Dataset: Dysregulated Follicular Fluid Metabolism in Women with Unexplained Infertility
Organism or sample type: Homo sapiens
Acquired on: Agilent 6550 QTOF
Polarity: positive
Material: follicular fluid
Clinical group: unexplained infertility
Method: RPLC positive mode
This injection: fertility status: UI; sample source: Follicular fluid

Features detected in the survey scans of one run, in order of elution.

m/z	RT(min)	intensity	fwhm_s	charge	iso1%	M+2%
536.2096	5.33	2.7e3	35	-	-	-
430.2060	5.33	2.1e3	22	-	-	-
269.1354	5.33	1.9e3	71	-	-	-
210.1490	5.33	1.7e3	80	-	-	-
157.1215	5.33	1.5e3	78	-	-	-
300.2149	5.40	9.6e3	31	-	-	-
231.1695	5.40	8.3e3	14	-	-	-
719.2726	5.40	3.8e3	23	1	41	-
147.0643	5.40	3.7e3	27	-	-	-
168.1378	5.40	3.6e3	23	-	-	-
431.1932	5.40	3.6e3	25	-	-	-
505.3087	5.40	3.6e3	18	-	-	-
130.1216	5.40	3.0e3	19	-	-	-
203.1056	5.40	2.9e3	49	-	-	-
265.1058	5.40	2.7e3	79	-	-	-
185.0942	5.40	2.6e3	46	-	-	-
281.1731	5.40	1.9e3	30	-	-	-
185.1517	5.40	1.7e3	33	-	-	-
145.0488	5.40	1.4e3	14	-	-	-
103.0538	5.45	1.3e4	31	-	-	-
369.1678	5.45	1.2e4	22	1	29	-
413.1749	5.45	1.2e4	22	1	26	-
301.1615	5.45	9.1e3	18	-	-	-
331.1707	5.45	8.0e3	18	-	-	-
228.1945	5.45	7.9e3	30	1	17	-
476.2456	5.45	7.5e3	19	-	-	-
279.1798	5.45	7.4e3	18	-	-	-
474.2309	5.45	7.1e3	14	-	-	-
457.2355	5.45	5.9e3	31	-	-	-
177.1259	5.45	5.6e3	78	-	-	-
275.1289	5.45	5.1e3	22	-	-	-
219.1360	5.45	4.8e3	49	-	-	-
466.2197	5.45	4.6e3	31	-	-	-
137.1319	5.45	4.3e3	83	-	-	-
230.0716	5.45	4.1e3	18	-	-	-
300.1794	5.45	4.0e3	22	-	-	-
412.1779	5.45	3.5e3	25	-	-	-
263.0897	5.45	3.2e3	25	-	-	-
327.0061	5.45	2.8e3	25	-	-	-
475.2425	5.45	2.8e3	14	-	-	-
104.0604	5.45	2.8e3	15	-	-	-
790.3756	5.45	2.4e3	15	-	-	-
315.1761	5.45	2.3e3	31	-	-	-
186.1842	5.45	2.0e3	33	-	-	-
263.1612	5.45	1.5e3	101	-	-	-
152.0253	5.52	1.2e4	11	-	-	-
181.0586	5.52	1.0e4	15	-	-	-
274.1994	5.52	1.0e4	14	-	-	-
332.2407	5.52	9.7e3	25	1	24	-
201.1255	5.52	9.2e3	35	1	15	-
151.1107	5.52	9.2e3	54	1	16	-
135.0805	5.52	9.1e3	42	1	13	-
153.0685	5.52	9.0e3	18	-	-	-
153.1266	5.52	9.0e3	35	-	-	-
165.0451	5.52	7.9e3	11	-	-	-
460.2520	5.52	6.5e3	19	1	22	-
143.0847	5.52	6.3e3	30	-	-	-
129.0674	5.52	6.1e3	18	-	-	-
152.0637	5.52	4.9e3	18	-	-	-
151.0299	5.52	4.8e3	11	-	-	-
342.2137	5.52	4.8e3	19	1	25	-
373.1744	5.52	4.4e3	18	-	-	-
102.0458	5.52	3.7e3	25	-	-	-
329.0032	5.52	3.5e3	30	-	-	-
345.1518	5.52	3.0e3	18	-	-	-
147.0790	5.52	2.9e3	74	-	-	-
187.1105	5.52	2.1e3	87	-	-	-
232.0724	5.52	2.0e3	18	-	-	-
120.0824	5.52	1.9e3	37	-	-	-
142.0764	5.52	1.5e3	46	-	-	-
155.0836	5.52	1.5e3	74	-	-	-
302.1945	5.59	1.3e4	15	-	-	-
361.1819	5.59	1.3e4	16	-	-	-
358.2427	5.59	7.6e3	14	-	-	-
193.1209	5.59	7.0e3	99	-	-	-
572.3913	5.59	6.0e3	20	1	31	-
467.2276	5.59	4.4e3	14	-	-	-
309.1293	5.59	2.5e3	18	-	-	-
507.2491	5.59	2.5e3	14	-	-	-
251.1973	5.59	1.8e3	33	-	-	-
308.7604	5.59	1.5e3	91	-	-	-
499.3349	5.64	8.5e3	12	-	-	-
501.3500	5.64	7.8e3	19	1	27	-
250.1727	5.64	6.9e3	12	-	-	-
191.0840	5.64	5.5e3	33	-	-	-
472.2706	5.64	5.1e3	16	-	-	-
173.0946	5.64	4.5e3	61	-	-	-
127.1108	5.64	4.5e3	23	-	-	-
158.0718	5.64	4.0e3	15	-	-	-
358.2192	5.64	3.5e3	30	-	-	-
144.0562	5.64	3.0e3	20	-	-	-
157.0646	5.64	2.9e3	20	-	-	-
140.1070	5.64	2.8e3	26	-	-	-
255.1225	5.64	2.8e3	46	-	-	-
250.0854	5.64	2.3e3	23	-	-	-
131.0491	5.64	2.2e3	86	-	-	-
199.1675	5.64	1.6e3	42	-	-	-
210.1533	5.64	1.5e3	19	-	-	-
134.0961	5.64	1.4e3	26	-	-	-
298.1997	5.64	1.2e3	22	-	-	-
189.1626	5.64	1.1e3	33	-	-	-
372.2557	5.71	1.1e4	15	-	-	-
416.2831	5.71	1.1e4	15	-	-	-
356.2383	5.71	1.0e4	22	1	21	-
360.2355	5.71	8.5e3	22	-	-	-
219.1728	5.71	6.6e3	26	-	-	-
144.0803	5.71	4.6e3	30	-	-	-
239.1604	5.71	4.4e3	53	-	-	-
237.1113	5.71	3.7e3	26	-	-	-
253.1431	5.71	3.5e3	43	-	-	-
216.1369	5.71	3.3e3	15	-	-	-
217.1206	5.71	2.5e3	107	-	-	-
262.2362	5.71	2.4e3	16	-	-	-
161.0595	5.71	1.6e3	23	-	-	-
376.0987	5.78	1.3e4	22	1	16	-
345.1873	5.78	1.3e4	26	-	-	-
177.0875	5.78	1.3e4	22	-	-	-
331.0413	5.78	1.2e4	19	-	-	-
295.1887	5.78	1.1e4	18	1	22	-
197.0949	5.78	1.0e4	18	1	14	-
284.9995	5.78	9.1e3	26	-	-	-
127.0375	5.78	8.4e3	37	-	-	-
283.1504	5.78	7.9e3	15	-	-	-
483.3035	5.78	7.9e3	15	-	-	-
391.1924	5.78	6.2e3	19	-	-	-
375.1969	5.78	5.5e3	15	-	-	-
386.2392	5.78	5.0e3	15	-	-	-
353.0232	5.78	5.0e3	22	-	-	-
207.0989	5.78	3.5e3	26	-	-	-
105.0331	5.78	2.8e3	50	-	-	-
337.1987	5.78	1.3e3	23	-	-	-
561.4700	5.83	9.9e3	18	-	-	-
275.1980	5.83	7.4e3	33	-	-	-
407.2250	5.83	6.5e3	18	-	-	-
402.2687	5.83	5.7e3	18	-	-	-
149.1068	5.83	5.7e3	22	-	-	-
150.0906	5.83	4.8e3	15	-	-	-
386.2721	5.83	4.6e3	22	-	-	-
661.4632	5.83	3.5e3	14	-	-	-
128.1422	5.83	2.9e3	41	-	-	-
164.9195	5.83	1.8e3	30	-	-	-
529.0497	5.83	1.5e3	30	-	-	-
330.2247	5.89	1.3e4	14	-	-	-
413.1344	5.89	6.9e3	43	1	21	-
184.1105	5.89	2.4e3	22	-	-	-
471.0922	5.89	2.3e3	43	-	-	-
414.2129	5.96	1.2e4	25	-	-	-
275.1737	5.96	1.2e4	29	1	20	-
358.2485	5.96	1.1e4	33	1	26	-
533.4025	5.96	1.1e4	15	-	-	-
293.1844	5.96	1.1e4	18	-	-	-
421.2401	5.96	1.0e4	19	-	-	-
302.1854	5.96	7.7e3	18	-	-	-
405.2420	5.96	4.9e3	15	-	-	-
796.5647	5.96	4.3e3	22	1	48	-
516.2981	5.96	3.9e3	15	-	-	-
207.6058	5.96	3.6e3	26	-	-	-
375.2443	5.96	3.5e3	22	-	-	-
825.4298	5.96	3.2e3	22	1	56	-
433.3131	5.96	3.1e3	26	-	-	-
181.1574	5.96	3.0e3	86	-	-	-
460.2105	5.96	2.6e3	26	-	-	-
208.1422	5.96	2.5e3	19	-	-	-
241.0871	5.96	2.2e3	22	-	-	-
419.2988	5.96	1.6e3	22	-	-	-
491.2539	6.02	1.2e4	26	1	32	-
235.1316	6.02	1.1e4	29	1	18	-
449.3450	6.02	6.2e3	35	1	30	-
293.1070	6.02	4.2e3	22	-	-	-
461.3450	6.02	4.2e3	22	-	-	-
179.0669	6.02	2.7e3	68	-	-	-
770.9819	6.02	2.1e3	15	-	-	-
348.2616	6.02	2.0e3	22	-	-	-
575.4852	6.02	1.8e3	15	-	-	-
389.2115	6.08	7.8e3	14	-	-	-
430.2971	6.08	5.5e3	21	-	-	-
654.3403	6.08	4.0e3	14	-	-	-
691.4961	6.08	3.5e3	14	-	-	-
209.1238	6.08	2.1e3	18	-	-	-
450.1813	6.08	2.1e3	22	-	-	-
257.1736	6.14	1.0e4	28	1	23	-
340.2503	6.14	8.8e3	39	1	26	-
299.1373	6.14	8.7e3	63	-	-	-
142.1581	6.14	5.9e3	18	-	-	-
172.1687	6.14	4.0e3	24	-	-	-
451.2475	6.14	2.8e3	14	-	-	-
529.3805	6.14	2.6e3	21	-	-	-
158.0958	6.14	2.5e3	14	-	-	-
328.2457	6.20	1.1e4	28	1	26	-
511.2855	6.20	8.9e3	14	-	-	-
283.1158	6.20	7.6e3	49	1	20	-
136.1115	6.20	7.5e3	43	-	-	-
425.1537	6.20	7.4e3	49	1	22	-
635.3623	6.20	6.9e3	13	-	-	-
427.2851	6.20	6.2e3	13	-	-	-
193.1574	6.20	5.7e3	46	-	-	-
429.1879	6.20	5.0e3	41	-	-	-
513.2844	6.20	4.9e3	14	-	-	-
493.2690	6.20	4.3e3	27	-	-	-
469.3193	6.20	3.2e3	35	-	-	-
